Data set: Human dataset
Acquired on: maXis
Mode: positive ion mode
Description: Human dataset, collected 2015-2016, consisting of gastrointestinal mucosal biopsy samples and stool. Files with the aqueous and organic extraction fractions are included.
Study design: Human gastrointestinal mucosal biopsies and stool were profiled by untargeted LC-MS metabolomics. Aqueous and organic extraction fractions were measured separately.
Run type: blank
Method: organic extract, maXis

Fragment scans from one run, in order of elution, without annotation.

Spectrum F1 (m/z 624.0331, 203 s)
393.9697,276 413.9761,261 455.9875,258 475.9923,266 477.9877,632 540.0053,1163 558.0156,454 622.0289,10000

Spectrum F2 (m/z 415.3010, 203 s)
172.0490,942 202.9772,1046 207.0128,1002 237.8776,1016 239.8100,1136 249.0731,1285 250.9063,1031 263.0881,1076 296.1469,1061 330.1856,986 332.8603,1376 353.8157,942 374.1100,972 415.3025,10000

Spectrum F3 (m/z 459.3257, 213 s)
134.9283,1036 174.9764,1053 191.0234,1036 191.9877,2003 237.8768,1036 254.8842,1105 264.8611,1071 309.8658,1036 326.8170,1140 354.1934,1088 359.6990,1053 368.7352,1122 387.8952,1053 459.3231,10000

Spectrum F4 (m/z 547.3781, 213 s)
99.9958,2878 101.0861,2646 209.9547,2646 236.9098,2725 256.9372,2646 266.9324,2646 298.3437,2686 334.7925,2878 371.9025,3696 379.7793,2725 381.1545,4475 421.3107,2686 449.2469,2646 547.3827,10000

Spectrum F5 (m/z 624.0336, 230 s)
393.9696,350 413.9741,223 415.9722,221 455.9850,331 475.9933,329 477.9886,482 540.0048,1526 558.0139,499 622.0290,10000 624.0317,236

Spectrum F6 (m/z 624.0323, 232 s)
393.9694,330 415.9697,253 455.9865,266 475.9913,270 477.9880,566 540.0056,1306 558.0146,450 622.0291,10000 624.0311,212

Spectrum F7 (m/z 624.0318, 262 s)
331.9524,213 393.9696,357 413.9764,227 415.9703,240 455.9857,252 475.9922,341 477.9873,514 540.0048,1237 558.0148,362 622.0287,10000 624.0320,205

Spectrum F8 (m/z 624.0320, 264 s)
393.9691,366 413.9751,202 415.9711,206 455.9866,260 475.9928,323 477.9879,496 540.0046,1187 558.0150,434 622.0289,10000 624.0314,232

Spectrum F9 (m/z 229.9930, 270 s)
97.9681,3003 98.9699,2114 100.9333,1794 117.9344,3552 118.9448,3499 120.0646,1296 128.9512,1475 135.9472,1936 145.9293,10000 163.9378,4014 181.9497,1456 184.9618,1296 197.0113,1332 204.9669,1261

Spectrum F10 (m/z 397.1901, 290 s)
97.9696,2756 115.9605,10000 125.9955,1829 141.9694,3918 155.9848,2683 206.9809,1733 251.9017,1710 274.9709,1853 295.9718,1971 318.9690,1710 327.1980,1829 353.9532,2423 373.9703,2209 390.7889,1758

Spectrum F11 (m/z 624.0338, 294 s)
393.9697,327 413.9751,216 455.9855,278 475.9915,265 477.9880,429 540.0042,1078 541.0087,211 558.0142,466 622.0286,10000 624.0328,219

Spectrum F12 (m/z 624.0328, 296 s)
393.9691,309 455.9856,262 475.9929,317 477.9881,499 540.0050,1195 558.0156,428 622.0291,10000 624.0328,251

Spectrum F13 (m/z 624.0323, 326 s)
393.9691,366 413.9755,235 415.9717,221 455.9852,317 475.9935,363 477.9884,486 540.0048,1409 558.0153,424 622.0287,10000 624.0322,243

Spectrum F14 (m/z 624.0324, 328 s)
393.9697,332 413.9751,208 415.9713,246 455.9866,251 475.9926,322 477.9881,504 540.0057,1121 558.0158,513 622.0290,10000 624.0328,211

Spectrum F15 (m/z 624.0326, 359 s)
393.9697,332 413.9768,203 455.9866,267 475.9928,331 477.9883,545 540.0046,1245 558.0150,388 622.0293,10000 624.0304,260

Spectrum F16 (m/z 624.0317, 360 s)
393.9691,374 413.9748,235 455.9872,310 475.9926,309 477.9892,542 540.0059,1183 558.0154,484 622.0292,10000 624.0349,287

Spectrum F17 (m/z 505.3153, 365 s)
166.1351,624 167.9926,674 186.0814,664 196.9757,644 232.8245,905 336.1237,865 337.1281,10000 338.1280,3340 339.1245,684 358.1599,674 381.8582,644 448.6780,634 488.2205,644 503.3483,704

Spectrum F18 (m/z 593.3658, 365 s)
183.1094,1120 189.0421,1024 228.8170,1072 265.0713,1232 290.0992,1281 313.2653,992 425.1802,10000 426.1824,1392 427.1864,1855 431.1307,1425 476.3729,1008 591.3337,1184 591.4086,1263 593.3669,1168

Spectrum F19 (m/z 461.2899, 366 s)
146.1092,971 151.1106,1000 169.1567,913 172.8608,1160 173.0038,928 188.0840,884 247.8300,971 271.9374,942 293.1029,10000 294.1080,956 303.2078,898 372.8229,1188 420.9720,928 459.3251,3362

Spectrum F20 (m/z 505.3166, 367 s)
146.9104,1177 167.9798,1194 232.1214,1711 248.0272,1158 265.8422,1105 285.9330,1141 287.9162,1194 308.9913,1266 336.1205,1747 337.0658,1123 337.1268,10000 338.1327,1123 373.8138,1248 503.3539,3386

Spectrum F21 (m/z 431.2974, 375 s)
102.0677,624 124.0771,651 175.9690,670 208.0522,605 222.1401,587 226.8967,587 242.0839,569 245.9529,651 272.9053,660 314.8118,578 316.6591,615 337.1643,651 429.2886,972 431.2970,10000

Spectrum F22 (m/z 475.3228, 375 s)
126.9700,1172 133.9740,950 136.0759,1039 138.0914,934 197.0148,994 212.9057,905 217.1078,891 270.9222,891 295.0019,920 368.8457,964 372.8383,950 408.8455,905 472.3380,891 475.3242,10000

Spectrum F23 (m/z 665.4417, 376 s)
137.0958,142 168.0237,146 248.1682,161 351.2292,148 384.7110,148 430.9164,142 455.9906,193 534.7151,154 539.9997,274 558.0223,169 622.0286,3352 623.0377,739 663.4250,158 665.4425,10000

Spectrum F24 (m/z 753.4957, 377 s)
145.0875,626 147.1274,626 169.0998,701 171.1065,939 220.8592,745 349.2130,637 387.0461,647 400.3094,723 444.0544,745 473.7865,679 546.1614,626 621.4180,626 673.2665,809 753.4963,10000

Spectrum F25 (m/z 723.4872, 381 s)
160.0309,164 163.1160,152 264.0635,189 338.9088,152 356.4202,164 433.9850,143 455.3104,146 485.9673,171 493.3835,157 557.2625,352 571.2662,148 577.9084,161 625.0117,159 723.4873,10000

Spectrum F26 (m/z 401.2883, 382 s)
115.9618,1908 117.9594,566 131.9564,544 205.0049,515 233.0824,551 258.2908,566 272.9424,515 283.2625,740 290.9167,537 294.9893,515 317.0049,537 332.9412,537 399.2755,776 401.2876,10000

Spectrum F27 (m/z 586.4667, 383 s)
97.1055,1882 133.0898,10000 155.1844,1416 177.1146,6875 199.2112,3040 243.2390,1761 287.2635,2452 327.2064,1450 371.2277,1744 415.2648,1399 569.4437,2625 570.4354,1848 583.4004,2141 586.4626,2469

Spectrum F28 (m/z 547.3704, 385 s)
172.0953,239 177.1087,308 186.0741,232 194.9964,201 199.0953,235 219.0891,197 267.0280,277 269.2087,197 275.1222,221 311.9451,239 345.2209,211 381.1449,1619 516.7076,232 547.3699,10000

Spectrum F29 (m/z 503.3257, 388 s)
122.0723,477 145.0075,446 145.0602,440 165.0815,403 168.0297,508 190.0742,421 247.1901,495 335.0966,880 337.1091,2625 365.1999,458 366.8389,403 399.1146,427 458.2783,421 503.3263,10000

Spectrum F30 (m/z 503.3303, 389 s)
123.0746,653 128.0570,671 149.1249,934 249.1749,635 301.1270,1025 309.9870,789 337.1139,3430 338.1233,953 397.0082,671 399.1121,635 414.9496,862 462.2479,717 501.2661,671 503.3291,10000
